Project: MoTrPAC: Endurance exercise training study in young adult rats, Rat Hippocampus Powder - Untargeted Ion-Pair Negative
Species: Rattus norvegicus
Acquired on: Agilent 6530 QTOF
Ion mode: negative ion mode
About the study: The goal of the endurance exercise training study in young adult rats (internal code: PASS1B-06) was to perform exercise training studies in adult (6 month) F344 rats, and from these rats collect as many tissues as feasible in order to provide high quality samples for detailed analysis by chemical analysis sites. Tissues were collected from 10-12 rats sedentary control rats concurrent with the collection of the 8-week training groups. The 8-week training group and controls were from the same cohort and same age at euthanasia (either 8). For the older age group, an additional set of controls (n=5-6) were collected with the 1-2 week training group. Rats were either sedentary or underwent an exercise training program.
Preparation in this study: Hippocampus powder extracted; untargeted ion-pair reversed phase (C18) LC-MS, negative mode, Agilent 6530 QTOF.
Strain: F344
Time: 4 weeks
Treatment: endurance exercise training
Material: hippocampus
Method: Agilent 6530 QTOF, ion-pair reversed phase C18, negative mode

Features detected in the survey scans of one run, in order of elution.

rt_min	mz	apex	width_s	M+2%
13.67	871.051	1.6e3	13	-
13.67	758.041	1.6e3	31	-
13.67	756.052	1.6e3	21	-
13.67	742.047	1.5e3	23	-
13.67	903.056	1.5e3	26	-
13.67	752.049	1.5e3	11	-
13.67	808.058	1.5e3	12	-
13.67	702.051	1.4e3	6	-
13.67	838.052	1.4e3	8	-
13.67	698.041	1.4e3	30	-
13.67	748.041	1.3e3	26	-
13.67	579.012	1.3e3	9	-
13.67	617.017	1.3e3	4	-
13.67	876.068	1.2e3	26	-
13.67	931.055	1.0e3	8	-
13.67	860.078	1.0e3	16	-
13.67	922.051	1.0e3	17	-
13.69	277.181	3.5e3	8	-
13.69	362.159	3.2e3	7	-
13.69	681.026	2.3e3	21	-
13.69	713.030	2.3e3	25	-
13.69	737.028	2.0e3	15	-
13.69	655.023	1.5e3	8	-
13.69	881.067	1.4e3	16	-
13.69	710.040	1.3e3	33	-
13.69	381.165	1.2e3	5	-
13.69	444.162	1.2e3	5	-
13.69	916.060	1.2e3	5	-
13.69	551.027	1.1e3	20	-
13.70	745.037	2.5e3	38	-
13.70	749.037	2.5e3	20	-
13.70	763.040	2.3e3	46	-
13.70	857.049	1.8e3	16	-
13.70	804.048	1.7e3	9	-
13.70	820.057	1.6e3	19	-
13.70	659.032	1.5e3	16	-
13.70	720.043	1.5e3	40	-
13.70	889.058	1.5e3	13	101
13.70	844.064	1.5e3	23	-
13.70	866.063	1.4e3	18	-
13.70	645.018	1.2e3	16	-
13.70	925.069	1.2e3	17	-
13.70	910.058	1.1e3	7	-
13.70	623.014	1.0e3	7	-
13.70	933.073	1.0e3	19	-
13.70	951.065	9.5e2	15	-
13.70	662.051	9.4e2	11	-
13.72	791.049	2.9e3	39	-
13.72	359.184	2.3e3	8	-
13.72	737.042	2.1e3	6	-
13.72	830.065	2.0e3	21	-
13.72	845.059	1.8e3	12	-
13.72	834.057	1.8e3	32	-
13.72	768.054	1.5e3	24	-
13.72	750.050	1.5e3	25	-
13.72	884.069	1.3e3	17	-
13.72	840.057	1.2e3	12	-
13.74	401.899	2.8e3	79	-
13.74	1041.047	2.5e3	6	-
13.74	771.049	2.2e3	39	-
13.74	744.049	1.9e3	10	-
13.74	851.051	1.8e3	14	-
13.74	829.045	1.7e3	4	-
13.74	808.048	1.6e3	19	-
13.74	849.057	1.6e3	29	-
13.74	663.027	1.5e3	18	-
13.74	692.045	1.2e3	18	-
13.74	674.041	1.1e3	10	-
13.74	945.065	1.1e3	7	-
13.74	923.046	1.0e3	14	-
13.74	957.065	1.0e3	18	-
13.74	628.031	9.6e2	7	-
13.75	537.344	4.3e3	8	-
13.75	757.526	2.5e3	6	-
13.75	758.530	2.2e3	4	-
13.75	814.056	2.1e3	32	-
13.75	761.039	2.1e3	22	-
13.75	835.048	1.9e3	12	-
13.75	714.034	1.7e3	8	-
13.75	798.046	1.6e3	21	-
13.75	627.018	1.5e3	21	-
13.75	856.064	1.5e3	26	-
13.75	726.044	1.4e3	21	-
13.75	812.051	1.3e3	11	-
13.75	662.021	1.1e3	15	-
13.75	898.067	1.0e3	21	-
13.75	939.075	9.9e2	8	-
13.77	525.343	3.1e3	7	-
13.77	779.047	2.2e3	39	-
13.77	796.496	2.0e3	8	-
13.77	995.658	1.8e3	4	-
13.77	813.051	1.8e3	15	-
13.77	839.058	1.7e3	13	-
13.77	835.567	1.6e3	7	-
13.77	902.069	1.5e3	22	-
13.77	754.057	1.5e3	24	-
13.77	655.012	1.5e3	7	-
13.77	567.390	1.4e3	5	-
13.77	690.031	1.3e3	5	-
13.77	866.086	1.3e3	6	-
13.77	860.060	1.2e3	10	-
13.77	607.020	1.2e3	12	-
13.77	913.071	1.2e3	22	-
13.77	917.075	1.1e3	7	-
13.77	872.063	1.0e3	4	-
13.77	569.018	9.6e2	9	-
13.77	63.994	9.5e2	6	-
13.77	963.043	9.5e2	7	-
13.79	141.017	4.2e3	8	-
13.79	486.876	2.4e3	35	-
13.79	715.037	2.3e3	25	-
13.79	701.033	2.2e3	9	-
13.79	665.027	1.8e3	19	-
13.79	231.944	1.7e3	71	-
13.79	869.059	1.7e3	30	-
13.79	855.050	1.7e3	14	-
13.79	800.056	1.5e3	33	-
13.79	657.021	1.5e3	6	-
13.79	782.480	1.5e3	7	-
13.79	643.026	1.5e3	16	-
13.79	787.032	1.5e3	18	-
13.79	754.044	1.4e3	6	-
13.79	832.593	1.3e3	4	-
13.79	798.067	1.2e3	10	-
13.79	793.521	1.2e3	5	-
13.79	903.053	1.2e3	9	-
13.80	868.066	3.0e3	35	-
13.80	759.042	2.5e3	32	-
13.80	783.044	1.9e3	6	-
13.80	829.050	1.9e3	14	-
13.80	781.041	1.8e3	12	-
13.80	776.039	1.7e3	19	-
13.80	725.029	1.5e3	14	-
13.80	804.526	1.5e3	7	-
13.80	756.040	1.4e3	8	-
13.80	722.050	1.3e3	9	-
13.80	648.031	1.2e3	8	-
13.80	950.068	1.1e3	11	-
13.80	904.076	1.0e3	15	-
13.80	668.030	9.3e2	15	-
13.82	835.059	1.8e3	20	-
13.82	767.037	1.8e3	14	-
13.82	824.055	1.7e3	31	-
13.82	818.056	1.7e3	31	-
13.82	839.047	1.6e3	12	-
13.82	857.064	1.6e3	12	-
13.82	864.059	1.6e3	10	-
13.82	764.040	1.4e3	21	-
13.82	746.051	1.3e3	14	-
13.82	770.058	1.3e3	41	-
13.82	858.052	1.1e3	18	-
13.82	918.069	1.1e3	26	-
13.82	797.500	1.1e3	7	-
13.82	680.047	1.1e3	6	-
13.82	688.037	1.0e3	13	-
13.84	695.028	1.8e3	16	-
13.84	786.051	1.6e3	19	-
13.84	768.065	1.6e3	18	-
13.84	805.041	1.5e3	9	-
13.84	731.027	1.4e3	14	-
13.84	894.071	1.2e3	9	-
13.84	874.059	1.1e3	15	-
13.84	919.043	9.4e2	5	-
13.84	934.078	9.3e2	8	-
13.85	778.047	1.7e3	12	-
13.85	714.024	1.4e3	13	-
13.85	774.047	1.4e3	8	-
13.85	822.065	1.3e3	14	-
13.85	740.032	1.2e3	14	-
13.85	929.053	1.1e3	10	-
13.85	906.073	1.1e3	8	-
13.85	932.077	1.1e3	12	-
13.85	965.038	1.0e3	15	-
13.85	1145.054	9.5e2	5	-
13.85	873.058	9.3e2	5	-
13.87	287.122	1.7e3	6	-
13.87	681.014	1.5e3	14	-
13.87	730.044	1.5e3	26	-
13.87	673.022	1.2e3	12	-
13.87	782.039	1.2e3	11	-
13.87	876.081	1.1e3	15	-
13.87	1191.048	1.0e3	7	-
13.89	805.057	1.8e3	12	-
13.89	717.024	1.5e3	9	-
13.89	780.048	1.4e3	19	-
13.89	852.062	1.4e3	30	-
13.89	921.063	1.3e3	43	-
13.89	784.053	1.2e3	6	-
13.89	886.061	1.2e3	22	-
13.89	838.056	1.2e3	8	-
13.89	843.063	1.1e3	11	-
13.89	816.061	1.1e3	13	-
13.89	621.017	1.0e3	10	-
13.89	938.063	9.4e2	18	-
13.90	804.051	1.6e3	17	-
13.90	657.033	1.3e3	6	-
13.90	885.056	1.0e3	11	-
13.92	795.033	1.5e3	13	-
13.92	840.064	1.3e3	10	-
13.92	875.061	1.2e3	12	-
13.92	916.057	1.2e3	9	-
13.92	647.014	1.1e3	10	-
13.92	864.068	1.0e3	7	-
13.92	999.042	9.3e2	11	-
13.94	1123.007	1.7e3	47	-
13.94	882.066	1.3e3	39	-
13.94	708.026	1.2e3	7	-
13.94	872.060	1.2e3	6	-
13.94	844.064	1.1e3	9	-
13.94	799.031	1.1e3	13	-
13.94	902.081	1.1e3	15	-
13.94	905.047	1.0e3	8	-
13.94	1161.046	1.0e3	9	-
13.94	1155.051	9.9e2	6	-
13.94	947.053	9.4e2	14	-
13.95	813.042	1.3e3	13	-
13.97	468.253	1.4e3	6	-
13.97	854.058	1.3e3	16	-
13.97	1097.044	1.2e3	8	-
13.97	698.024	9.8e2	8	-
13.97	636.010	9.7e2	11	-
13.99	494.332	1.3e3	8	-
13.99	1141.063	1.2e3	7	-
13.99	1035.046	1.2e3	11	-
13.99	1075.051	1.1e3	15	-
13.99	709.024	1.0e3	5	-
13.99	1139.055	9.9e2	12	-
13.99	890.054	9.2e2	11	-
14.00	411.251	2.4e3	7	-
14.00	741.034	1.2e3	9	-
14.00	764.041	9.9e2	8	-
14.00	925.059	9.6e2	4	-
14.00	973.043	9.6e2	27	-
14.00	937.057	9.5e2	10	-
14.02	473.221	2.8e3	21	-
14.02	1175.064	1.5e3	8	-
14.02	401.338	1.3e3	8	-
14.02	1019.052	1.2e3	14	-
14.02	950.072	1.1e3	6	-
14.02	546.265	1.0e3	17	-
14.02	901.031	1.0e3	14	-
14.04	1073.041	1.5e3	16	-
14.04	1109.044	1.5e3	15	92
14.04	112.985	1.4e3	14	-
14.04	1067.049	1.2e3	11	-
14.04	860.065	1.2e3	9	-
14.04	731.018	9.7e2	7	-
14.04	820.061	9.6e2	11	-
14.04	723.031	9.3e2	11	-
14.05	953.048	2.1e3	50	-
14.05	1125.060	1.6e3	11	-
14.05	1139.071	1.5e3	9	-
14.05	852.046	1.1e3	8	-
14.05	479.265	1.0e3	4	-
14.05	402.297	9.6e2	19	-
14.05	1005.048	9.5e2	9	-
14.05	988.055	9.4e2	4	-
14.07	1179.057	1.7e3	13	-
14.07	1133.056	1.7e3	18	-
14.07	1149.057	1.7e3	11	-
14.07	1163.054	1.6e3	20	-
14.07	1193.059	1.6e3	22	-
14.07	1153.054	1.5e3	11	-
14.07	1079.057	1.3e3	19	-
14.07	1065.043	1.3e3	13	-
14.07	1093.054	1.3e3	10	-
14.07	407.265	1.3e3	20	-
14.07	1049.046	1.1e3	22	-
14.07	1006.060	1.1e3	9	-
14.07	959.044	1.1e3	5	-
14.07	1036.053	1.0e3	15	-
14.07	939.046	1.0e3	16	-
14.07	1190.061	9.8e2	11	-
14.09	571.854	3.1e3	59	-
14.09	1181.055	1.8e3	12	-
14.09	1089.044	1.8e3	15	-
14.09	1165.056	1.7e3	10	-
14.09	1029.049	1.7e3	8	-
14.09	1191.065	1.7e3	11	-
14.09	1095.046	1.7e3	19	-
14.09	1087.047	1.6e3	17	-
14.09	1063.051	1.3e3	16	-
14.09	816.051	1.1e3	13	-
14.09	960.051	1.1e3	11	-
14.09	917.054	1.0e3	15	-
14.09	908.055	9.9e2	9	-
14.10	911.764	4.2e3	53	-
14.10	1113.052	1.8e3	25	-
14.10	1109.053	1.6e3	10	-
14.10	1037.047	1.4e3	13	-
14.10	1110.075	1.4e3	9	-
14.10	1178.068	1.3e3	19	-
14.10	1083.054	1.3e3	20	-
14.10	498.291	1.1e3	9	-
14.10	474.977	9.8e2	6	-
14.14	741.809	4.1e3	67	-
14.14	389.309	2.4e3	14	-
14.14	1038.026	2.4e3	27	-
14.14	1139.047	2.0e3	8	-
14.14	1057.038	1.8e3	15	-
14.14	1167.061	1.8e3	17	-
14.14	1157.051	1.7e3	18	-
14.14	1195.063	1.6e3	17	-
14.14	1115.053	1.6e3	17	-
14.14	1040.047	1.6e3	15	-
14.14	1067.039	1.5e3	10	-
14.14	1061.049	1.4e3	14	-
14.14	955.040	1.3e3	11	-
14.14	1064.051	1.3e3	15	-
14.14	1077.051	1.3e3	17	-
14.14	1160.065	1.2e3	14	-
14.14	551.029	1.1e3	10	-
14.14	975.029	1.1e3	9	-
14.14	387.025	9.4e2	19	-
14.14	1014.060	9.3e2	16	-
14.15	1075.011	1.9e3	8	-
14.15	1093.011	1.6e3	10	-
14.15	995.035	1.2e3	9	-
14.17	471.263	4.1e3	15	-
14.17	391.290	2.1e3	24	-
14.17	1183.056	1.8e3	15	-
14.17	544.280	1.7e3	12	-
14.17	1187.054	1.7e3	16	-
14.17	1161.057	1.7e3	23	-
14.17	1169.052	1.6e3	10	100
14.17	1141.052	1.6e3	29	-
14.17	1093.042	1.6e3	7	-
14.17	1192.073	1.5e3	16	-
14.17	1127.055	1.5e3	20	-
14.17	1003.041	1.4e3	9	-
14.17	1166.065	1.4e3	11	-
14.17	991.041	1.4e3	12	-
14.17	1114.058	1.3e3	15	-
14.17	977.035	1.2e3	10	-
14.17	993.032	1.2e3	6	-
14.17	1033.045	1.2e3	22	-
14.17	1090.061	1.1e3	9	-
14.17	1070.054	1.1e3	9	-
14.17	948.044	1.0e3	13	-
14.17	930.035	1.0e3	5	-
14.17	510.287	1.0e3	7	-
14.19	572.311	2.5e3	18	-
14.19	1123.013	2.1e3	12	-
14.19	1095.017	2.0e3	14	-
14.19	472.258	1.9e3	17	-
14.19	1121.047	1.8e3	18	-
14.19	468.285	1.8e3	25	-
14.19	1137.054	1.7e3	15	-
14.19	1143.056	1.6e3	21	-
14.19	1159.054	1.6e3	23	-
14.19	1118.056	1.6e3	14	-
14.19	1101.053	1.5e3	20	-
14.19	1055.050	1.5e3	19	-
14.19	1091.040	1.5e3	19	-
14.19	1130.059	1.4e3	15	-
14.19	1032.057	1.4e3	13	-
14.19	1150.058	1.3e3	16	-
14.19	1009.039	1.3e3	16	-
14.19	1140.071	1.3e3	14	-
14.19	1132.064	1.2e3	15	-
14.19	1080.056	1.2e3	8	-
14.19	1096.061	1.2e3	11	-
14.19	1078.046	1.2e3	9	-
14.19	1013.035	1.2e3	9	-
14.19	1024.042	1.2e3	13	-
14.19	1001.051	1.2e3	20	-
14.19	990.047	1.2e3	14	-
14.19	1104.058	1.1e3	14	-
14.19	1100.067	1.1e3	13	-
14.19	808.596	9.3e2	8	-
14.20	656.811	3.3e3	8	-
14.20	1177.020	1.9e3	13	-
14.20	868.036	1.7e3	15	-
14.20	1186.028	1.7e3	19	-
14.20	1159.020	1.6e3	10	-
14.20	1061.013	1.5e3	9	-
14.20	1147.021	1.5e3	10	-
14.20	1102.037	1.5e3	6	-
14.20	1188.040	1.4e3	10	-
14.20	919.002	1.3e3	17	-
14.20	1046.045	1.1e3	6	-
14.20	979.027	1.0e3	19	-
14.20	969.005	1.0e3	14	-
14.20	970.999	1.0e3	9	-
14.22	1081.034	2.1e3	25	-
14.22	1111.040	1.7e3	24	-
14.22	1058.058	1.5e3	14	-
14.24	741.789	4.1e3	26	-
14.24	130.941	2.7e3	21	-
14.24	571.834	2.6e3	8	-
14.24	1142.029	1.8e3	17	-
14.24	1131.020	1.8e3	26	-
14.24	1157.018	1.7e3	17	-
14.24	1084.027	1.7e3	13	-
14.24	1035.007	1.5e3	6	-
14.24	1169.025	1.5e3	8	-
14.24	1103.019	1.5e3	7	-
14.24	987.005	1.5e3	13	-
14.24	1070.019	1.4e3	11	-
14.24	1171.023	1.4e3	9	-
